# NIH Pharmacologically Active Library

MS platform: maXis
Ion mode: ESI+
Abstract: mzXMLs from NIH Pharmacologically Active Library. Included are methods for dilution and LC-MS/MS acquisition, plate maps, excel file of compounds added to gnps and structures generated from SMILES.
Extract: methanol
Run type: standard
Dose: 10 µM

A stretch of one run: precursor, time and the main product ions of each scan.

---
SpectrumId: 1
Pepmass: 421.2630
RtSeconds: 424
productMz: [94.064,97.063,107.050,109.106,111.050,125.058,132.107,135.044,136.044,149.086,153.055,154.059,171.067,227.116,228.131,249.106,250.114,269.920,310.132,353.180,361.242,421.259]
I: [0.104,0.098,0.248,0.102,0.104,0.723,0.106,0.365,0.169,0.104,1.000,0.273,0.373,0.116,0.096,0.116,0.094,0.104,0.102,0.098,0.163,0.226]

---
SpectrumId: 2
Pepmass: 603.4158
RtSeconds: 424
productMz: [129.990,159.123,161.062,178.113,190.097,195.992,233.204,259.846,265.978,292.123,329.156,336.231,420.104,442.656,448.238,454.861,521.410,537.420,557.372,594.542,601.722,603.409]
I: [0.273,0.311,0.311,0.335,0.280,0.317,0.286,0.230,0.273,0.267,0.248,0.236,0.255,0.242,0.298,0.236,0.534,0.261,0.261,0.304,0.242,1.000]

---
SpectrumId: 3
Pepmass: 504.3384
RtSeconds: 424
productMz: [107.048,119.984,144.017,147.100,151.080,163.114,175.077,197.094,236.134,236.926,249.102,298.058,332.179,339.238,393.411,442.308,448.287,491.269,501.321,501.377,502.373,504.332]
I: [0.776,0.759,0.810,0.897,0.776,0.742,0.897,0.966,0.673,0.690,0.966,0.759,0.776,0.724,0.983,0.655,0.776,0.845,0.673,0.914,0.828,1.000]

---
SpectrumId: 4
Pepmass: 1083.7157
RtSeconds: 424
productMz: [140.154,153.056,171.066,184.892,202.887,214.883,282.970,291.008,415.337,421.254,422.256,422.316,423.251,423.281,425.285,443.301,472.237,507.825,533.376,567.686,685.431,811.359]
I: [0.133,0.082,0.113,0.093,0.102,0.082,0.096,0.111,0.116,1.000,0.402,0.089,0.087,0.093,0.093,0.096,0.100,0.098,0.084,0.087,0.291,0.104]

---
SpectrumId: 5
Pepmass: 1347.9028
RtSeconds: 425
productMz: [109.100,158.965,343.223,370.426,388.786,405.359,524.382,556.024,596.008,607.413,608.371,649.913,665.116,676.762,685.442,686.444,687.445,691.635,809.025,969.512,1012.028,1344.004]
I: [0.187,0.167,0.160,0.144,0.152,0.144,0.195,0.136,0.156,0.148,0.187,0.152,0.140,0.132,1.000,0.549,0.237,0.136,0.140,0.132,0.163,0.136]

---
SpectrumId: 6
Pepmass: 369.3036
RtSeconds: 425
productMz: [78.889,97.950,121.103,135.120,138.075,165.001,176.108,179.151,195.096,220.016,228.143,240.132,244.059,248.833,266.231,277.145,298.106,306.180,327.148,329.127,332.062,355.168]
I: [0.750,0.714,0.714,0.929,0.607,1.000,0.661,0.589,0.768,0.929,0.607,0.625,0.768,0.750,0.714,0.679,0.679,0.607,0.679,0.804,0.804,0.697]

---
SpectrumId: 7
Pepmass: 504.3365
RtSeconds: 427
productMz: [115.024,151.041,158.985,161.062,163.119,173.134,189.105,216.104,218.113,219.105,236.130,238.218,249.097,261.150,276.119,332.183,334.198,337.952,417.436,442.300,444.307,448.264]
I: [0.406,0.450,0.396,0.387,0.478,0.423,0.432,0.378,0.423,0.387,0.937,0.369,0.532,0.432,0.396,1.000,0.369,0.378,0.406,0.729,0.585,0.423]

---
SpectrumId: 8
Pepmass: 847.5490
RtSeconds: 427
productMz: [162.909,181.077,185.111,193.913,294.980,298.157,313.192,335.217,336.223,337.100,404.662,406.883,411.504,449.229,499.704,549.333,565.128,571.324,686.428,767.373,807.994,845.567]
I: [0.112,0.142,0.146,0.148,0.133,0.124,0.112,1.000,0.148,0.130,0.118,0.112,0.121,0.148,0.130,0.127,0.130,0.130,0.173,0.118,0.197,0.127]

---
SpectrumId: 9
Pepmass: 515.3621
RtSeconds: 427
productMz: [139.077,151.034,168.925,173.131,174.123,179.108,183.088,185.127,193.877,196.134,231.132,233.076,236.066,324.970,327.115,331.181,383.179,465.445,471.350,483.093,483.943,513.402]
I: [0.646,0.692,0.862,0.584,0.569,0.708,1.000,0.554,0.646,0.708,0.538,0.584,0.692,0.631,0.615,0.769,0.615,0.846,0.615,0.769,0.615,0.646]

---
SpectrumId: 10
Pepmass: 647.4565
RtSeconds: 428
productMz: [185.794,208.041,223.095,247.050,264.742,297.145,333.278,334.653,334.853,335.220,335.265,335.334,336.222,337.119,337.241,337.279,338.219,339.098,371.154,418.319,555.939,644.430]
I: [0.089,0.089,0.085,0.081,0.083,0.081,0.098,0.070,0.087,1.000,0.110,0.100,0.240,0.089,0.159,0.087,0.079,0.072,0.070,0.085,0.076,0.087]

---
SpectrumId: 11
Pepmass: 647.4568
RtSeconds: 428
productMz: [137.061,151.200,174.067,179.145,223.097,251.120,256.976,311.247,320.073,325.713,330.305,335.219,335.272,336.223,337.228,341.165,354.220,371.169,450.237,545.370,611.382,627.426]
I: [0.110,0.132,0.115,0.112,0.124,0.126,0.110,0.118,0.118,0.104,0.110,1.000,0.124,0.250,0.118,0.118,0.188,0.132,0.135,0.121,0.146,0.115]

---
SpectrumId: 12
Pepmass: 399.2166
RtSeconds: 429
productMz: [136.910,137.073,150.128,151.097,153.911,155.069,156.141,169.091,170.060,181.902,183.126,188.148,211.119,243.076,250.780,251.007,260.186,279.855,284.233,300.185,394.678,399.215]
I: [0.159,0.178,0.164,0.182,0.332,0.164,0.435,0.210,0.187,0.164,0.238,0.210,0.341,0.224,0.215,0.168,0.252,0.168,0.168,0.182,0.168,1.000]

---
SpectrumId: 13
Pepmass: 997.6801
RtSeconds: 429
productMz: [133.982,226.969,269.178,309.988,334.274,335.215,336.749,337.096,337.246,399.198,400.146,413.995,458.962,482.822,497.388,505.361,507.313,521.828,538.707,685.433,686.436,687.431]
I: [0.119,0.124,0.095,0.093,0.093,0.219,0.095,0.095,0.107,0.107,0.097,0.102,0.114,0.102,0.102,0.131,0.095,0.109,0.109,1.000,0.632,0.183]

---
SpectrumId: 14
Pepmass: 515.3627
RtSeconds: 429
productMz: [93.070,107.093,122.070,139.145,140.966,179.068,213.072,229.079,230.077,254.119,268.114,289.807,297.165,412.191,420.075,428.319,461.276,467.353,470.288,473.262,513.435,515.356]
I: [0.258,0.215,0.288,0.251,0.325,0.331,0.258,0.294,0.221,0.313,0.245,0.288,0.215,0.245,0.239,0.276,0.251,0.221,0.337,0.233,0.227,1.000]

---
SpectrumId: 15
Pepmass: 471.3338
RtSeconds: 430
productMz: [57.972,123.128,135.009,135.090,151.151,151.193,184.886,187.065,200.019,203.142,209.188,215.961,238.737,241.027,273.173,287.768,318.785,368.043,460.011,468.382,469.800,471.328]
I: [0.190,0.258,0.153,0.164,0.153,0.175,0.142,0.183,0.157,0.149,0.160,0.202,0.149,0.142,0.149,0.149,0.149,0.146,0.160,0.209,0.149,1.000]

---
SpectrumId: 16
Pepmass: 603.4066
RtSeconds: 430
productMz: [178.140,196.946,203.922,206.185,224.938,228.164,269.152,274.118,336.256,363.262,382.279,407.264,408.224,418.292,437.337,451.708,522.399,543.374,563.317,563.416,587.352,603.412]
I: [0.269,0.383,0.262,0.315,0.329,0.369,0.262,0.262,0.248,0.282,0.349,0.282,0.403,0.315,0.275,0.255,0.443,0.517,0.269,0.275,0.315,1.000]

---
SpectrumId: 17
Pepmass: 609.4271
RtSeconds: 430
productMz: [115.073,163.929,183.134,189.020,202.866,232.147,238.122,251.089,268.838,301.134,325.228,355.078,376.032,376.734,377.299,389.276,397.134,399.215,440.209,456.909,488.717,606.471]
I: [0.609,0.580,0.696,1.000,0.522,0.681,0.536,0.536,0.710,0.536,0.551,0.667,0.580,0.681,0.594,0.580,0.638,0.623,0.638,0.536,0.522,0.638]

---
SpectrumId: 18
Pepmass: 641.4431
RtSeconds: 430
productMz: [90.978,243.841,273.117,295.880,377.306,383.237,399.203,413.193,419.651,446.323,447.265,448.297,479.534,510.110,519.412,528.267,561.165,561.358,612.416,638.412,639.385,639.533]
I: [0.661,0.597,0.725,0.548,0.919,0.693,0.758,0.516,0.564,0.516,0.661,0.693,0.887,0.613,0.564,1.000,0.597,0.645,0.677,0.887,0.709,0.581]

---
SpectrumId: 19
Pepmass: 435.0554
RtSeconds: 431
productMz: [278.904,280.902,281.905,282.899,297.976,300.985,313.998,320.946,322.935,336.956,338.949,348.955,350.954,351.960,352.947,364.969,379.001,381.002,382.004,383.003,433.054,435.049]
I: [0.895,1.000,0.232,0.534,0.212,0.201,0.205,0.288,0.261,0.237,0.335,0.272,0.623,0.223,0.270,0.214,0.601,0.877,0.252,0.373,0.243,0.906]

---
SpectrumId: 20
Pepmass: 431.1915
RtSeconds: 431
productMz: [120.065,243.932,252.748,278.904,279.914,280.009,280.818,280.902,284.963,295.930,317.001,318.963,320.944,336.955,337.966,348.954,354.931,357.039,377.984,379.005,380.002,381.002]
I: [0.191,0.194,0.185,0.870,0.220,0.237,0.168,0.410,0.165,0.263,0.217,0.171,0.191,0.176,0.179,0.578,0.318,0.237,0.223,1.000,0.330,0.777]

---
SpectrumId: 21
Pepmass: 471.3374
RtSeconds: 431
productMz: [122.101,129.981,134.966,163.998,177.114,185.076,194.940,214.172,259.157,269.120,273.173,369.041,369.163,383.206,386.169,388.296,397.055,422.965,447.931,468.348,469.357,471.331]
I: [0.117,0.137,0.155,0.158,0.165,0.100,0.148,0.141,0.093,0.103,0.161,0.127,0.107,0.110,0.124,0.096,0.103,0.189,0.168,0.189,0.110,1.000]

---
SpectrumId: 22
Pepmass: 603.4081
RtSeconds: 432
productMz: [132.982,134.998,178.997,224.133,229.007,234.116,252.122,297.207,307.188,325.206,331.184,334.111,335.207,388.249,438.733,501.343,521.061,543.367,559.540,562.369,601.550,603.401]
I: [0.309,0.316,0.368,0.368,0.338,0.353,0.331,0.471,0.375,0.323,0.309,0.309,0.346,0.368,0.427,0.360,0.309,1.000,0.353,0.360,0.302,0.875]

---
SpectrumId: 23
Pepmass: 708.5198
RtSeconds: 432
productMz: [140.143,141.070,199.002,220.111,251.039,254.977,265.975,282.124,292.899,295.158,316.197,383.146,439.201,440.217,495.253,533.280,539.207,551.334,553.221,607.391,628.419,702.107]
I: [0.353,0.281,0.274,0.340,0.261,0.281,0.288,0.274,0.314,0.268,0.301,0.484,0.444,0.444,0.660,0.314,0.399,0.948,0.346,1.000,0.346,0.412]

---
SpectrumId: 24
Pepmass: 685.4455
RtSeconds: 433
productMz: [109.069,113.069,143.092,200.020,208.076,242.848,288.958,293.128,295.176,296.168,331.131,350.805,384.158,406.482,441.201,514.580,519.431,521.475,552.347,556.269,560.398,616.339]
I: [0.712,0.682,0.682,0.863,0.757,0.682,0.682,0.697,0.833,0.651,0.651,0.772,0.682,0.682,0.712,0.667,0.667,0.818,1.000,0.697,0.818,0.651]

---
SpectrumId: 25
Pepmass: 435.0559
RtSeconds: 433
productMz: [162.109,267.910,278.905,280.902,281.900,282.899,285.964,320.946,322.941,335.949,348.960,350.959,351.964,352.932,356.925,359.037,361.964,379.004,381.000,382.002,382.998,433.051]
I: [0.133,0.158,0.352,1.000,0.158,0.344,0.144,0.190,0.269,0.177,0.258,0.225,0.173,0.148,0.137,0.140,0.142,0.954,0.790,0.256,0.750,0.571]

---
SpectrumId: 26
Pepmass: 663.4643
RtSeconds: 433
productMz: [67.948,147.119,153.091,242.851,252.872,281.242,290.242,303.124,327.071,347.180,369.198,383.139,384.139,439.201,440.199,441.219,495.267,551.326,552.335,584.477,607.396,609.400]
I: [0.180,0.189,0.206,0.184,0.320,0.193,0.232,0.193,0.434,0.206,0.180,0.930,0.224,0.812,0.522,0.193,1.000,0.987,0.509,0.197,0.254,0.202]

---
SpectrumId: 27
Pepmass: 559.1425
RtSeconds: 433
productMz: [159.111,184.892,224.873,233.201,238.009,243.118,257.232,273.177,283.135,288.924,295.186,310.094,339.763,359.118,363.264,368.201,483.121,534.333,539.563,557.316,557.391,559.135]
I: [0.246,0.297,0.326,0.297,0.297,0.297,0.283,0.304,0.283,0.275,0.442,0.370,0.319,0.254,0.355,0.283,0.384,0.297,0.355,0.427,0.333,1.000]

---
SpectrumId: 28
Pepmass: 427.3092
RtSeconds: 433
productMz: [145.094,147.117,159.108,168.068,184.889,189.162,191.006,203.883,208.122,232.839,258.284,268.826,278.170,308.753,312.995,317.129,326.260,365.194,368.258,379.301,384.248,385.247]
I: [0.661,0.696,0.643,1.000,0.500,0.518,0.875,0.661,0.857,0.822,0.679,0.589,0.643,0.482,0.608,0.608,0.571,0.875,0.518,0.554,0.643,0.768]

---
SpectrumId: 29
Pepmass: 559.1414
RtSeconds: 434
productMz: [121.105,184.897,206.169,212.118,223.074,239.091,244.156,256.040,301.062,324.199,333.213,333.947,357.149,358.206,379.662,386.263,415.252,501.321,520.371,543.398,556.448,557.354]
I: [0.796,0.666,0.703,1.000,0.833,0.833,0.722,0.611,0.685,0.592,0.907,0.815,0.796,0.870,0.981,0.778,0.759,0.778,0.592,0.685,0.629,0.611]

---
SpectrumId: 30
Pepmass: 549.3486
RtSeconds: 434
productMz: [110.009,116.975,161.065,179.071,190.059,198.867,207.067,217.115,225.112,226.011,258.072,315.161,321.935,323.805,377.193,378.195,438.221,489.316,535.535,546.397,546.869,547.370]
I: [0.461,0.430,0.352,0.344,0.344,0.438,0.336,0.336,0.453,0.445,0.344,0.438,0.477,0.399,1.000,0.469,0.469,0.617,0.352,0.414,0.414,0.672]
